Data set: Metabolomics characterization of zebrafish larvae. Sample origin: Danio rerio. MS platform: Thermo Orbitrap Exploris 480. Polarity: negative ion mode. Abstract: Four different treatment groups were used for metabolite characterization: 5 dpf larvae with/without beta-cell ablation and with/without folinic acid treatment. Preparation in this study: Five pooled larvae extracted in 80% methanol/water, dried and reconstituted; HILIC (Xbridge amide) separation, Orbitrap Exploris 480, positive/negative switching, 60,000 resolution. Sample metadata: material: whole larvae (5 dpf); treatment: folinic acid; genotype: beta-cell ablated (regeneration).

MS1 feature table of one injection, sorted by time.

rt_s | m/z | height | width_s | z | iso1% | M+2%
440 | 221.053 | 1.9e5 | 3 | - | - | -
441 | 93.009 | 3.4e5 | 9 | - | - | -
441 | 181.060 | 1.7e5 | 9 | - | - | -
441 | 130.062 | 2.9e5 | 5 | - | - | -
442 | 581.089 | 5.4e5 | 5 | - | - | -
442 | 289.995 | 4.9e5 | 4 | - | - | -
442 | 211.026 | 4.8e5 | 5 | - | - | -
442 | 131.035 | 3.9e5 | 6 | - | - | -
442 | 730.077 | 3.8e5 | 4 | - | - | -
442 | 407.987 | 2.1e5 | 3 | - | - | -
442 | 309.073 | 1.7e5 | 4 | - | - | -
442 | 93.021 | 1.6e5 | 11 | - | - | -
442 | 268.075 | 1.3e5 | 5 | - | - | -
443 | 498.089 | 6.9e5 | 6 | - | - | -
443 | 231.082 | 6.3e5 | 7 | - | - | -
443 | 610.145 | 6.3e5 | 3 | - | - | -
443 | 245.097 | 6.0e5 | 6 | - | - | -
443 | 75.535 | 5.7e5 | 4 | - | - | -
443 | 807.102 | 5.6e5 | 3 | - | - | -
443 | 74.024 | 5.0e5 | 5 | - | - | -
443 | 105.038 | 4.9e5 | 4 | - | - | -
443 | 118.041 | 4.8e5 | 7 | - | - | -
443 | 709.125 | 4.6e5 | 4 | - | - | -
443 | 167.066 | 4.5e5 | 5 | - | - | -
443 | 238.128 | 4.3e5 | 3 | - | - | -
443 | 475.143 | 4.3e5 | 3 | - | - | -
443 | 184.073 | 3.8e5 | 7 | - | - | -
443 | 87.009 | 3.3e5 | 7 | - | - | -
443 | 360.141 | 3.3e5 | 4 | - | - | -
443 | 149.046 | 3.2e5 | 7 | - | - | -
443 | 149.055 | 3.0e5 | 5 | - | - | -
443 | 285.058 | 2.8e5 | 5 | - | - | -
443 | 257.142 | 2.6e5 | 9 | - | - | -
443 | 286.129 | 2.4e5 | 6 | - | - | -
443 | 523.999 | 2.3e5 | 9 | - | - | -
443 | 227.079 | 1.8e5 | 6 | - | - | -
443 | 123.048 | 3.9e5 | 7 | - | - | -
443 | 429.163 | 3.7e5 | 5 | - | - | -
443 | 197.102 | 2.9e5 | 5 | - | - | -
443 | 440.038 | 2.6e5 | 5 | - | - | -
443 | 75.533 | 2.1e5 | 5 | - | - | -
444 | 400.652 | 3.1e5 | 3 | - | - | -
444 | 226.057 | 2.6e5 | 7 | - | - | -
444 | 226.177 | 1.6e5 | 7 | - | - | -
445 | 97.960 | 4.4e5 | 7 | - | - | -
445 | 142.975 | 4.2e5 | 6 | - | - | -
445 | 402.099 | 3.3e5 | 4 | - | - | -
445 | 554.619 | 3.3e5 | 5 | - | - | -
445 | 196.923 | 3.0e5 | 5 | - | - | -
445 | 596.068 | 6.3e5 | 4 | - | - | -
445 | 485.114 | 5.9e5 | 4 | - | - | -
445 | 137.041 | 5.2e5 | 5 | - | - | -
445 | 618.712 | 3.6e5 | 4 | - | - | -
445 | 413.016 | 3.5e5 | 3 | - | - | -
445 | 668.705 | 2.7e5 | 3 | 2 | 133 | -
445 | 287.130 | 2.4e5 | 3 | - | - | -
445 | 570.201 | 2.4e5 | 3 | - | - | -
445 | 367.086 | 2.1e5 | 3 | - | - | -
445 | 103.015 | 2.0e5 | 46 | - | - | -
446 | 283.070 | 6.9e5 | 3 | - | - | -
446 | 402.995 | 6.5e5 | 4 | - | - | -
446 | 258.039 | 4.5e5 | 3 | - | - | -
446 | 432.043 | 4.1e5 | 3 | - | - | -
446 | 247.094 | 3.8e5 | 4 | - | - | -
446 | 770.117 | 3.6e5 | 4 | - | - | -
446 | 351.091 | 3.4e5 | 3 | - | - | -
446 | 377.069 | 3.2e5 | 4 | - | - | -
446 | 209.030 | 3.2e5 | 9 | - | - | -
446 | 294.041 | 3.1e5 | 3 | - | - | -
446 | 165.040 | 3.1e5 | 9 | - | - | -
446 | 294.928 | 2.6e5 | 8 | - | - | -
446 | 241.012 | 2.6e5 | 3 | - | - | -
446 | 348.105 | 2.3e5 | 3 | - | - | -
446 | 362.051 | 2.3e5 | 3 | - | - | -
446 | 442.017 | 2.1e5 | 5 | - | - | -
446 | 562.165 | 1.9e5 | 3 | - | - | -
446 | 184.002 | 1.8e5 | 5 | - | - | -
446 | 364.032 | 1.7e5 | 3 | - | - | -
446 | 414.846 | 1.6e5 | 3 | - | - | -
446 | 99.009 | 1.5e5 | 8 | - | - | -
446 | 265.051 | 1.4e5 | 3 | - | - | -
446 | 198.918 | 1.2e5 | 5 | - | - | -
446 | 203.015 | 9.2e4 | 5 | - | - | -
447 | 540.054 | 6.9e5 | 4 | - | - | -
447 | 96.966 | 6.2e5 | 7 | - | - | -
447 | 266.055 | 5.8e5 | 4 | - | - | -
447 | 186.965 | 5.6e5 | 4 | - | - | -
447 | 216.928 | 5.3e5 | 5 | - | - | -
447 | 246.073 | 5.1e5 | 4 | - | - | -
447 | 334.880 | 4.8e5 | 3 | - | - | -
447 | 412.869 | 4.3e5 | 4 | - | - | -
447 | 387.011 | 4.1e5 | 3 | - | - | -
447 | 318.143 | 3.8e5 | 3 | - | - | -
447 | 858.055 | 3.3e5 | 3 | - | - | -
447 | 344.006 | 3.1e5 | 4 | - | - | -
447 | 274.104 | 3.1e5 | 4 | - | - | -
447 | 769.114 | 2.7e5 | 3 | - | - | -
447 | 480.091 | 2.6e5 | 3 | - | - | -
447 | 254.123 | 2.6e5 | 3 | - | - | -
447 | 454.976 | 2.6e5 | 3 | - | - | -
447 | 232.902 | 2.4e5 | 6 | - | - | -
447 | 243.099 | 2.4e5 | 3 | - | - | -
447 | 236.903 | 2.3e5 | 3 | - | - | -
447 | 247.057 | 2.3e5 | 3 | - | - | -
447 | 314.893 | 2.1e5 | 5 | - | - | -
447 | 319.044 | 2.0e5 | 4 | - | - | -
447 | 382.114 | 1.8e5 | 5 | - | - | -
447 | 786.122 | 1.8e5 | 3 | - | - | -
447 | 492.007 | 1.7e5 | 3 | - | - | -
447 | 330.879 | 1.6e5 | 3 | - | - | -
447 | 278.950 | 1.4e5 | 2 | - | - | -
447 | 688.146 | 1.4e5 | 3 | - | - | -
447 | 301.034 | 1.2e5 | 3 | - | - | -
447 | 689.149 | 6.6e5 | 4 | - | - | -
447 | 198.983 | 4.7e5 | 7 | - | - | -
447 | 314.905 | 3.0e5 | 4 | - | - | -
447 | 219.062 | 1.6e5 | 4 | - | - | -
447 | 105.019 | 1.0e5 | 10 | - | - | -
448 | 227.104 | 5.2e5 | 5 | - | - | -
448 | 205.989 | 3.6e5 | 3 | - | - | -
448 | 260.089 | 3.6e5 | 4 | - | - | -
448 | 238.981 | 2.4e5 | 3 | - | - | -
448 | 276.937 | 1.9e5 | 4 | - | - | -
448 | 240.107 | 1.9e5 | 3 | - | - | -
448 | 505.012 | 1.7e5 | 5 | - | - | -
448 | 286.478 | 1.7e5 | 5 | - | - | -
448 | 115.004 | 1.5e5 | 7 | - | - | -
448 | 199.001 | 1.4e5 | 3 | - | - | -
448 | 278.489 | 1.1e5 | 3 | - | - | -
448 | 201.040 | 9.8e4 | 6 | - | - | -
448 | 305.974 | 8.7e4 | 3 | - | - | -
449 | 196.895 | 5.6e5 | 6 | - | - | -
449 | 219.023 | 4.3e5 | 4 | - | - | -
449 | 520.004 | 3.7e5 | 5 | - | - | -
449 | 587.979 | 3.7e5 | 3 | 1 | 31 | -
449 | 285.049 | 3.6e5 | 4 | - | - | -
449 | 293.486 | 3.3e5 | 5 | 2 | 36 | -
449 | 264.039 | 2.9e5 | 5 | - | - | -
449 | 625.934 | 2.8e5 | 3 | - | - | -
449 | 176.943 | 2.7e5 | 5 | - | - | -
449 | 191.067 | 2.7e5 | 4 | - | - | -
449 | 445.097 | 2.2e5 | 3 | - | - | -
449 | 178.973 | 2.1e5 | 6 | - | - | -
449 | 358.066 | 1.7e5 | 3 | - | - | -
449 | 178.960 | 1.4e5 | 3 | - | - | -
449 | 272.110 | 1.3e5 | 5 | - | - | -
449 | 229.083 | 1.1e5 | 3 | - | - | -
449 | 376.023 | 1.0e5 | 4 | - | - | -
449 | 95.025 | 9.8e4 | 81 | - | - | -
449 | 300.995 | 9.5e4 | 3 | - | - | -
449 | 428.027 | 6.8e4 | 5 | - | - | -
449 | 223.046 | 6.6e4 | 7 | - | - | -
449 | 635.188 | 4.6e5 | 5 | - | - | -
449 | 445.053 | 4.5e5 | 3 | - | - | -
449 | 292.488 | 4.1e5 | 5 | - | - | -
449 | 623.166 | 3.8e5 | 4 | - | - | -
449 | 252.491 | 3.8e5 | 6 | 2 | 16 | -
449 | 318.591 | 3.4e5 | 5 | - | - | -
449 | 201.026 | 3.4e5 | 11 | - | - | -
449 | 319.973 | 3.1e5 | 3 | - | - | -
449 | 202.120 | 3.0e5 | 7 | - | - | -
449 | 270.985 | 2.2e5 | 5 | - | - | -
449 | 735.170 | 1.8e5 | 3 | - | - | -
449 | 147.030 | 1.7e5 | 28 | - | - | -
449 | 709.122 | 1.5e5 | 3 | - | - | -
449 | 187.010 | 1.3e5 | 8 | - | - | -
449 | 163.025 | 1.2e5 | 25 | - | - | -
449 | 171.030 | 1.1e5 | 7 | - | - | -
449 | 342.071 | 7.7e4 | 5 | - | - | -
449 | 722.146 | 7.3e4 | 3 | - | - | -
449 | 176.949 | 7.2e4 | 9 | - | - | -
449 | 478.003 | 7.1e4 | 9 | - | - | -
449 | 116.983 | 6.4e4 | 5 | - | - | -
450 | 306.066 | 5.7e5 | 5 | 2 | 28 | -
450 | 184.010 | 5.1e5 | 11 | - | - | -
450 | 312.083 | 4.8e5 | 5 | - | - | -
450 | 212.085 | 3.5e5 | 5 | - | - | -
450 | 316.588 | 2.4e5 | 5 | - | - | -
450 | 135.030 | 2.2e5 | 16 | - | - | -
450 | 121.033 | 2.0e5 | 9 | - | - | -
450 | 196.994 | 1.8e5 | 3 | - | - | -
450 | 310.578 | 1.5e5 | 4 | - | - | -
450 | 260.000 | 1.5e5 | 4 | - | - | -
450 | 136.024 | 1.4e5 | 18 | - | - | -
450 | 169.994 | 1.2e5 | 10 | - | - | -
450 | 634.184 | 1.1e5 | 4 | - | - | -
450 | 158.939 | 1.1e5 | 7 | - | - | -
450 | 320.110 | 9.8e4 | 3 | - | - | -
450 | 622.163 | 7.8e4 | 3 | - | - | -
450 | 122.970 | 7.5e4 | 9 | - | - | -
450 | 272.089 | 7.4e4 | 5 | - | - | -
451 | 312.579 | 3.6e5 | 5 | - | - | -
451 | 91.044 | 1.8e5 | 5 | - | - | -
451 | 191.008 | 1.5e5 | 5 | - | - | -
451 | 333.029 | 1.4e5 | 5 | - | - | -
451 | 205.035 | 1.3e5 | 14 | - | - | -
451 | 127.001 | 1.1e5 | 7 | - | - | -
451 | 252.924 | 1.1e5 | 7 | - | - | -
451 | 234.914 | 8.8e4 | 5 | - | - | -
451 | 255.039 | 7.5e4 | 7 | - | - | -
451 | 186.008 | 7.0e4 | 13 | - | - | -
451 | 248.023 | 7.0e4 | 5 | - | - | -
451 | 145.959 | 6.6e4 | 4 | - | - | -
451 | 349.053 | 6.5e4 | 4 | - | - | -
451 | 186.017 | 6.1e4 | 5 | - | - | -
451 | 111.009 | 5.6e5 | 6 | 1 | 8 | -
451 | 112.052 | 2.3e5 | 26 | - | - | -
451 | 269.089 | 1.9e5 | 7 | - | - | -
451 | 346.054 | 1.6e5 | 7 | - | - | -
451 | 373.101 | 1.2e5 | 5 | - | - | -
451 | 257.114 | 9.6e4 | 5 | - | - | -
451 | 480.135 | 9.4e4 | 3 | - | - | -
451 | 450.161 | 8.6e4 | 5 | - | - | -
451 | 117.019 | 8.0e4 | 4 | - | - | -
451 | 331.126 | 6.6e4 | 3 | - | - | -
451 | 310.003 | 6.4e4 | 4 | - | - | -
451 | 310.126 | 5.9e4 | 3 | - | - | -
452 | 159.077 | 2.6e5 | 7 | - | - | -
452 | 457.085 | 1.5e5 | 3 | - | - | -
452 | 134.018 | 1.3e5 | 21 | - | - | -
452 | 347.121 | 1.3e5 | 4 | - | - | -
452 | 261.109 | 1.2e5 | 4 | - | - | -
452 | 166.095 | 1.2e5 | 3 | - | - | -
452 | 337.082 | 1.2e5 | 5 | - | - | -
452 | 359.109 | 1.2e5 | 3 | - | - | -
452 | 206.103 | 1.1e5 | 5 | - | - | -
452 | 188.035 | 9.7e4 | 3 | - | - | -
452 | 300.951 | 8.0e4 | 5 | - | - | -
452 | 358.084 | 7.9e4 | 4 | - | - | -
452 | 184.028 | 7.8e4 | 5 | - | - | -
452 | 278.475 | 6.6e4 | 3 | - | - | -
452 | 158.057 | 6.6e4 | 3 | - | - | -
452 | 116.035 | 6.1e4 | 4 | - | - | -
452 | 349.104 | 6.0e4 | 3 | - | - | -
453 | 493.984 | 6.6e5 | 5 | - | - | -
453 | 189.052 | 5.3e5 | 4 | - | - | -
453 | 166.088 | 5.1e5 | 4 | - | - | -
453 | 402.995 | 4.8e5 | 7 | 1 | 15 | -
453 | 350.107 | 3.6e5 | 4 | - | - | -
453 | 193.024 | 3.5e5 | 18 | - | - | -
453 | 271.070 | 2.9e5 | 6 | 1 | 25 | -
453 | 217.003 | 2.4e5 | 14 | - | - | -
453 | 365.135 | 2.3e5 | 5 | 1 | 20 | -
453 | 265.068 | 2.2e5 | 4 | - | - | -
453 | 258.075 | 2.2e5 | 5 | - | - | -
453 | 261.132 | 1.8e5 | 3 | - | - | -
453 | 273.465 | 1.8e5 | 6 | - | - | -
453 | 278.976 | 1.8e5 | 4 | - | - | -
453 | 246.489 | 1.4e5 | 5 | - | - | -
453 | 251.962 | 1.2e5 | 4 | - | - | -
453 | 492.981 | 1.2e5 | 5 | - | - | -
453 | 306.462 | 9.8e4 | 3 | - | - | -
453 | 317.110 | 9.3e4 | 5 | - | - | -
453 | 212.065 | 8.9e4 | 5 | - | - | -
453 | 165.085 | 8.4e4 | 4 | - | - | -
453 | 886.289 | 7.4e4 | 5 | - | - | -
453 | 131.059 | 7.1e4 | 5 | - | - | -
453 | 220.119 | 2.2e5 | 5 | - | - | -
453 | 203.104 | 1.5e5 | 5 | - | - | -
453 | 191.031 | 1.5e5 | 5 | - | - | -
453 | 250.021 | 1.5e5 | 5 | - | - | -
453 | 291.167 | 1.3e5 | 4 | - | - | -
453 | 356.099 | 1.3e5 | 4 | - | - | -
453 | 240.977 | 1.2e5 | 6 | - | - | -
453 | 265.995 | 8.7e4 | 5 | - | - | -
453 | 146.082 | 8.3e4 | 4 | - | - | -
453 | 396.575 | 6.5e4 | 12 | - | - | -
454 | 355.088 | 1.7e5 | 4 | - | - | -
454 | 202.987 | 8.3e4 | 12 | - | - | -
454 | 885.907 | 7.6e4 | 5 | - | - | -
454 | 301.108 | 7.1e4 | 9 | - | - | -
455 | 287.125 | 5.8e5 | 5 | 1 | 14 | -
455 | 341.076 | 3.6e5 | 5 | 1 | 12 | -
455 | 334.437 | 1.2e5 | 7 | - | - | -
455 | 166.995 | 1.2e5 | 11 | - | - | -
455 | 307.981 | 1.0e5 | 5 | - | - | -
455 | 318.966 | 8.6e4 | 5 | - | - | -
455 | 402.011 | 7.2e4 | 7 | - | - | -
455 | 385.102 | 6.8e4 | 5 | - | - | -
455 | 321.060 | 2.3e5 | 13 | - | - | -
455 | 494.001 | 1.9e5 | 4 | - | - | -
455 | 149.072 | 1.1e5 | 4 | - | - | -
456 | 196.036 | 4.4e5 | 21 | - | - | -
456 | 173.009 | 2.9e5 | 22 | - | - | -
456 | 481.977 | 2.5e5 | 5 | - | - | -
456 | 119.054 | 1.9e5 | 3 | - | - | -
456 | 217.989 | 1.9e5 | 5 | - | - | -
456 | 810.309 | 1.5e5 | 5 | 2 | 142 | -
456 | 486.221 | 1.5e5 | 4 | - | - | -
456 | 513.315 | 9.2e4 | 5 | - | - | -
456 | 281.031 | 8.9e4 | 4 | - | - | -
456 | 259.971 | 7.6e4 | 5 | - | - | -
456 | 387.165 | 7.2e4 | 3 | - | - | -
456 | 384.118 | 7.2e4 | 3 | - | - | -
456 | 219.978 | 6.3e4 | 4 | - | - | -
457 | 196.895 | 2.4e5 | 5 | - | - | -
457 | 289.116 | 1.6e5 | 4 | - | - | -
457 | 442.017 | 1.4e5 | 7 | - | - | -
457 | 809.808 | 8.4e4 | 5 | - | - | -
457 | 226.128 | 7.9e4 | 5 | - | - | -
457 | 195.114 | 7.3e4 | 5 | - | - | -
457 | 185.093 | 6.3e4 | 18 | - | - | -
457 | 537.002 | 1.8e5 | 6 | - | - | -
457 | 123.902 | 6.1e4 | 8 | - | - | -
458 | 216.028 | 5.1e5 | 6 | 1 | 6 | -
458 | 77.028 | 3.2e5 | 4 | - | - | -
458 | 397.115 | 2.7e5 | 5 | 1 | 12 | -
458 | 521.983 | 2.1e5 | 5 | - | - | -
458 | 170.013 | 1.3e5 | 5 | - | - | -
459 | 331.128 | 5.5e5 | 4 | 1 | 11 | -
459 | 102.056 | 5.3e5 | 5 | - | - | -
459 | 375.154 | 4.8e5 | 4 | 1 | 13 | -
459 | 123.061 | 4.1e5 | 7 | - | - | -
459 | 893.844 | 2.2e5 | 4 | 2 | 155 | -
459 | 452.049 | 1.1e5 | 5 | - | - | -
459 | 389.168 | 9.8e4 | 6 | - | - | -
459 | 303.095 | 9.3e4 | 8 | - | - | -
459 | 643.089 | 8.4e4 | 17 | - | - | -
459 | 439.097 | 5.2e5 | 5 | 1 | 21 | -
459 | 180.095 | 3.2e5 | 5 | - | - | -
459 | 189.088 | 2.8e5 | 7 | - | - | -
459 | 181.107 | 2.0e5 | 5 | - | - | -
459 | 280.088 | 1.3e5 | 5 | - | - | -
459 | 294.077 | 9.3e4 | 5 | - | - | -
459 | 892.840 | 8.0e4 | 5 | 2 | 137 | -
459 | 96.976 | 7.7e4 | 4 | - | - | -
459 | 135.043 | 6.2e4 | 29 | - | - | -
460 | 164.039 | 3.0e5 | 8 | - | - | -
460 | 365.134 | 2.3e5 | 5 | - | - | -
460 | 452.121 | 1.8e5 | 5 | - | - | -
460 | 175.072 | 1.6e5 | 5 | - | - | -
460 | 216.099 | 5.9e4 | 5 | - | - | -
461 | 402.165 | 6.7e5 | 4 | 1 | 15 | -
461 | 112.986 | 1.8e5 | 21 | - | - | -
461 | 505.118 | 1.1e5 | 5 | - | - | -
461 | 895.349 | 7.6e4 | 6 | 2 | 96 | -
461 | 457.132 | 6.3e4 | 4 | - | - | -
461 | 364.131 | 6.0e4 | 4 | - | - | -
462 | 518.143 | 3.7e5 | 5 | - | - | -
462 | 341.109 | 1.9e5 | 5 | - | - | -
462 | 250.050 | 1.7e5 | 7 | - | - | -
462 | 408.206 | 1.6e5 | 4 | - | - | -
462 | 280.995 | 1.1e5 | 7 | - | - | -
462 | 191.011 | 1.1e5 | 4 | - | - | -
462 | 257.091 | 9.2e4 | 5 | - | - | -
462 | 517.140 | 7.2e4 | 3 | - | - | -
462 | 128.035 | 6.0e5 | 4 | - | - | -
462 | 438.105 | 5.7e5 | 5 | - | - | -
462 | 286.081 | 3.2e5 | 6 | - | - | -
462 | 151.069 | 2.7e5 | 6 | - | - | -
462 | 265.021 | 1.9e5 | 7 | - | - | -
462 | 323.078 | 1.3e5 | 7 | - | - | -
462 | 373.210 | 1.2e5 | 5 | - | - | -
462 | 437.102 | 9.9e4 | 5 | - | - | -
462 | 301.117 | 9.4e4 | 5 | - | - | -
462 | 213.049 | 7.3e4 | 9 | - | - | -
462 | 151.076 | 6.8e4 | 5 | - | - | -
463 | 109.041 | 4.1e5 | 4 | - | - | -
463 | 146.059 | 3.0e5 | 5 | - | - | -
463 | 120.032 | 2.2e5 | 7 | - | - | -
463 | 125.036 | 2.1e5 | 6 | - | - | -
463 | 329.087 | 1.4e5 | 5 | - | - | -
463 | 229.060 | 8.2e4 | 7 | - | - | -
463 | 84.046 | 6.6e4 | 6 | - | - | -
463 | 487.178 | 6.3e4 | 5 | - | - | -
464 | 312.026 | 2.8e5 | 5 | - | - | -
464 | 313.113 | 2.7e5 | 5 | - | - | -
464 | 403.195 | 1.6e5 | 5 | - | - | -
464 | 134.062 | 1.4e5 | 5 | - | - | -
464 | 298.142 | 1.1e5 | 5 | - | - | -
464 | 220.062 | 1.1e5 | 6 | - | - | -
464 | 426.104 | 8.2e4 | 5 | - | - | -
464 | 335.139 | 7.1e4 | 5 | - | - | -
464 | 101.072 | 6.8e4 | 7 | - | - | -
464 | 121.016 | 6.6e4 | 26 | - | - | -
464 | 360.118 | 6.3e4 | 4 | - | - | -
464 | 243.083 | 1.4e5 | 12 | - | - | -
464 | 378.012 | 8.4e4 | 7 | - | - | -
465 | 87.009 | 1.3e5 | 43 | - | - | -
465 | 255.139 | 1.2e5 | 5 | - | - | -
465 | 182.059 | 9.8e4 | 8 | - | - | -
465 | 258.039 | 6.5e4 | 7 | - | - | -
465 | 171.078 | 6.2e4 | 16 | - | - | -
465 | 274.141 | 5.8e4 | 4 | - | - | -
466 | 287.101 | 3.2e5 | 5 | - | - | -
466 | 265.056 | 2.4e5 | 8 | - | - | -
466 | 108.042 | 1.2e5 | 6 | - | - | -
466 | 838.350 | 1.1e5 | 6 | - | - | -
466 | 256.130 | 9.6e4 | 5 | - | - | -
466 | 272.086 | 9.5e4 | 4 | - | - | -
466 | 383.115 | 8.5e4 | 7 | - | - | -
466 | 211.109 | 7.7e4 | 4 | - | - | -
466 | 96.976 | 7.5e4 | 8 | - | - | -
466 | 416.215 | 7.4e4 | 3 | - | - | -
466 | 359.169 | 7.0e4 | 5 | - | - | -
466 | 257.070 | 6.0e4 | 8 | - | - | -
466 | 272.065 | 1.6e5 | 5 | - | - | -
466 | 642.092 | 1.4e5 | 101 | - | - | -
466 | 677.777 | 1.2e5 | 5 | 2 | 113 | -
466 | 72.009 | 6.5e4 | 14 | - | - | -
